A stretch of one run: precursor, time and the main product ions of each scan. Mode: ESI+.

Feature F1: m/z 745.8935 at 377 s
20-100%: 503.255 / 503.759 / 504.255 / 504.757 / 505.254
5-20%: 146.042 / 189.101 / 192.103 / 210.110 / 370.661 / 416.292 / 440.256 / 441.269 / 442.253 / 448.303 / 452.260 / 453.258 / 485.285 / 486.253 / 502.248 / 505.754 / 522.232 / 523.231
0-5%: 458.259 / 487.256 / 494.750 / 502.758 / 506.743

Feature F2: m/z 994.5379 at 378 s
20-100%: 506.266 / 507.268 / 508.264 / 509.266
0-5%: 510.267

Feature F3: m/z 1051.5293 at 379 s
20-100%: 506.263 / 507.267 / 508.262
5-20%: 486.253 / 509.266 / 564.229 / 568.227 / 569.239
0-5%: 111.136 / 226.961 / 277.178 / 319.865 / 324.117 / 326.173 / 341.805 / 356.153 / 368.210 / 417.180 / 449.255 / 501.862 / 508.350 / 522.228 / 529.110 / 567.123 / 574.263 / 695.696 / 701.018 / 920.117

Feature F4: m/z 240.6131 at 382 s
20-100%: 113.987 / 137.075 / 142.019 / 143.054 / 159.012 / 181.058 / 194.987 / 213.001 / 216.098 / 218.138 / 219.138 / 223.082 / 224.085 / 225.097 / 225.149 / 226.094 / 231.012 / 232.111 / 233.006 / 233.107 / 234.110 / 235.892

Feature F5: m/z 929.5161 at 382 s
20-100%: 446.243 / 447.246 / 448.242 / 506.265 / 507.267 / 508.262
5-20%: 449.243 / 508.213 / 509.264
0-5%: 450.247 / 462.209 / 480.220 / 509.215 / 510.210

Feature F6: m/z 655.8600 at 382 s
20-100%: 443.235 / 443.736 / 444.233 / 444.734 / 445.236
5-20%: 445.732 / 655.859
0-5%: 167.110 / 168.057 / 169.037 / 189.172 / 198.182 / 267.248 / 351.296 / 401.304 / 407.723 / 411.202 / 414.214 / 427.224 / 427.724 / 428.218 / 429.235 / 442.239 / 446.173 / 446.243 / 448.246 / 474.231 / 499.154

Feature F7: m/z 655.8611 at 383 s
20-100%: 443.235 / 443.736 / 444.234 / 444.736 / 445.235
5-20%: 351.301 / 445.738 / 446.233
0-5%: 195.099 / 198.185 / 216.103 / 231.179 / 232.114 / 242.110 / 383.281 / 386.664 / 425.229 / 427.736 / 428.221 / 435.250 / 436.271 / 444.302 / 444.497 / 466.211 / 500.779 / 529.348 / 652.395 / 655.870

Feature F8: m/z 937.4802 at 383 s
20-100%: 446.243 / 447.245 / 448.242 / 449.242 / 508.266 / 509.264 / 510.276
5-20%: 192.103 / 356.754 / 443.219 / 444.242 / 450.245 / 461.223 / 462.200 / 473.244 / 480.215 / 482.225 / 490.193 / 506.263 / 508.207 / 508.324 / 509.212 / 510.210 / 511.218 / 512.200 / 514.221 / 516.155 / 660.368

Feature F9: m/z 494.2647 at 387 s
20-100%: 494.265
5-20%: 146.054 / 150.091 / 156.137 / 158.962 / 166.095 / 174.855 / 177.022 / 185.072 / 198.185 / 219.108 / 247.166 / 289.148 / 337.003 / 340.177 / 350.236 / 359.212 / 363.146 / 367.145 / 368.213 / 378.165 / 381.193 / 401.938 / 449.191 / 452.732 / 475.211 / 486.293 / 492.212

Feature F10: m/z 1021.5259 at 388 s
20-100%: 267.038 / 278.210 / 520.240 / 521.248 / 522.251 / 523.255 / 524.255
5-20%: 108.977 / 191.067 / 207.015 / 262.148 / 269.039 / 279.207 / 306.205 / 340.182 / 448.240 / 449.279 / 461.859 / 464.229 / 506.261 / 509.283 / 519.201 / 524.347 / 525.255 / 526.015 / 574.161 / 733.419 / 741.178

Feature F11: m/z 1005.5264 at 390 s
20-100%: 506.264 / 507.268 / 508.263 / 520.243
5-20%: 509.264 / 521.246 / 522.241 / 523.248
0-5%: 448.300 / 504.246

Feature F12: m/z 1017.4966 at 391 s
20-100%: 520.245 / 521.248 / 522.243
5-20%: 523.245

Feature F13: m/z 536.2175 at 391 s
20-100%: 536.216
5-20%: 109.104 / 130.073 / 168.099 / 172.072 / 201.126 / 203.027 / 217.120 / 286.091 / 298.108 / 312.185 / 337.200 / 364.135 / 401.655 / 425.200 / 444.283 / 448.247 / 455.170 / 457.159 / 489.361 / 495.086 / 501.255 / 505.313 / 533.285 / 534.318
0-5%: 534.357

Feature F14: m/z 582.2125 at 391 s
20-100%: 294.173 / 432.199 / 434.199 / 582.211
5-20%: 99.046 / 106.922 / 133.068 / 143.052 / 177.025 / 274.999 / 294.208 / 312.144 / 312.189 / 313.181 / 327.040 / 330.152 / 330.197 / 365.203 / 387.227 / 401.177 / 405.192 / 425.171 / 434.772 / 476.191 / 481.775 / 496.194 / 522.250 / 580.195

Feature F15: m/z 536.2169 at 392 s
20-100%: 536.215
5-20%: 111.117 / 139.075 / 166.062 / 181.061 / 184.064 / 185.099 / 200.153 / 250.109 / 267.046 / 275.171 / 279.143 / 279.259 / 329.076 / 344.211 / 387.693 / 391.207 / 398.209 / 436.255 / 437.286 / 460.116 / 466.249 / 491.056 / 494.161 / 504.262 / 528.199 / 533.306 / 534.276

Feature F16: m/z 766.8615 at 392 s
20-100%: 270.315 / 466.233 / 498.259 / 517.234 / 517.735 / 518.232 / 518.734 / 519.238 / 519.738
5-20%: 147.046 / 165.056 / 185.013 / 239.108 / 261.074 / 370.239 / 380.219 / 432.200 / 434.196 / 468.240 / 473.222 / 477.200 / 494.192 / 499.266 / 500.263 / 520.234 / 572.181 / 574.183 / 766.856

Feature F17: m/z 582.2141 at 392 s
20-100%: 432.197 / 434.200 / 582.213
5-20%: 193.994 / 238.046 / 249.012 / 256.006 / 260.204 / 262.149 / 277.132 / 278.017 / 278.113 / 280.160 / 294.176 / 310.148 / 337.178 / 365.199 / 400.175 / 415.235 / 433.203 / 438.222 / 440.212 / 448.227 / 458.225 / 461.188 / 468.223 / 480.182 / 580.266

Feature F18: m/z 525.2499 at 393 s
20-100%: 522.242 / 523.245
0-5%: 278.212 / 525.253

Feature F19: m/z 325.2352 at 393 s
20-100%: 325.237
5-20%: 105.070 / 139.112 / 152.001 / 158.143 / 173.134 / 176.159 / 185.040 / 193.075 / 197.097 / 217.128 / 235.208 / 248.104 / 249.147 / 258.992 / 264.872 / 269.111 / 272.117 / 279.113 / 284.045 / 285.156 / 285.280 / 286.310 / 287.304 / 288.141 / 291.199 / 305.214 / 307.276

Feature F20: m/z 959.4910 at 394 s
20-100%: 462.239 / 520.245 / 521.247 / 522.243
5-20%: 463.242 / 464.237 / 523.244
0-5%: 465.239

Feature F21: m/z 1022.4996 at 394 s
20-100%: 520.244 / 521.246 / 522.244 / 523.248
5-20%: 524.249
0-5%: 525.257 / 582.212

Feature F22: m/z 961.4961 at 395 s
20-100%: 462.240 / 463.242 / 464.238 / 520.245 / 521.248 / 522.249
5-20%: 465.242 / 523.252 / 524.256
0-5%: 278.208 / 460.259 / 461.263 / 525.260

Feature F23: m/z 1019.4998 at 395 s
20-100%: 520.244 / 521.248 / 522.253
5-20%: 523.254 / 524.260
0-5%: 278.209 / 525.258 / 582.215

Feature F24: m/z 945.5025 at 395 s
20-100%: 446.245 / 447.246 / 448.243 / 506.266
5-20%: 449.245 / 462.238 / 507.270 / 508.264 / 520.244 / 521.248 / 522.245
0-5%: 460.258 / 463.244 / 464.239

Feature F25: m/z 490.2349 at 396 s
20-100%: 149.059 / 367.216 / 488.237 / 488.300
5-20%: 150.061 / 150.091 / 179.075 / 184.051 / 185.034 / 187.038 / 251.111 / 294.177 / 323.344 / 332.812 / 351.206 / 352.711 / 368.223 / 368.715 / 401.700 / 416.218 / 442.186 / 455.258 / 460.246 / 460.314 / 461.306 / 487.287 / 488.731 / 490.237

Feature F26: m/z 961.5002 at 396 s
20-100%: 460.259 / 462.241 / 464.236 / 520.244 / 521.249 / 522.250
5-20%: 461.263 / 463.246 / 465.240 / 523.251 / 524.257
0-5%: 278.206 / 525.257

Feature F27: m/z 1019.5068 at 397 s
20-100%: 520.244 / 521.249 / 522.252
5-20%: 523.252 / 524.257
0-5%: 278.209 / 386.270 / 446.240 / 525.262

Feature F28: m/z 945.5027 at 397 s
20-100%: 446.244 / 447.247 / 448.243 / 506.266
5-20%: 449.244 / 460.259 / 462.248 / 507.270 / 508.263 / 520.246 / 521.248 / 522.242
0-5%: 461.261 / 463.236 / 509.267 / 523.241

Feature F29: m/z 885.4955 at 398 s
20-100%: 446.244 / 447.247 / 448.241 / 460.258 / 462.243
5-20%: 449.245 / 461.262 / 464.237 / 520.247
0-5%: 209.076 / 307.275 / 341.268 / 445.480 / 448.049 / 462.196 / 463.242 / 522.267

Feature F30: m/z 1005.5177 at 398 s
20-100%: 506.263 / 507.268 / 508.260 / 520.243
5-20%: 462.238 / 463.237 / 509.266 / 522.245
0-5%: 164.106 / 313.093 / 320.153 / 349.184 / 384.152 / 392.902 / 446.240 / 449.314 / 469.663 / 480.222 / 498.146 / 503.052 / 521.246 / 523.242 / 524.253 / 564.192 / 608.249 / 729.745 / 748.293 / 779.913

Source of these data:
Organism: Cyanobacteria
Mass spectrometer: maXis
Preparation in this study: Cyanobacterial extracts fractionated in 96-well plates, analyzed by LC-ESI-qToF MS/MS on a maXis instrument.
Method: LC-ESI-qToF MS/MS, maXis
Study: Cyanobacteria
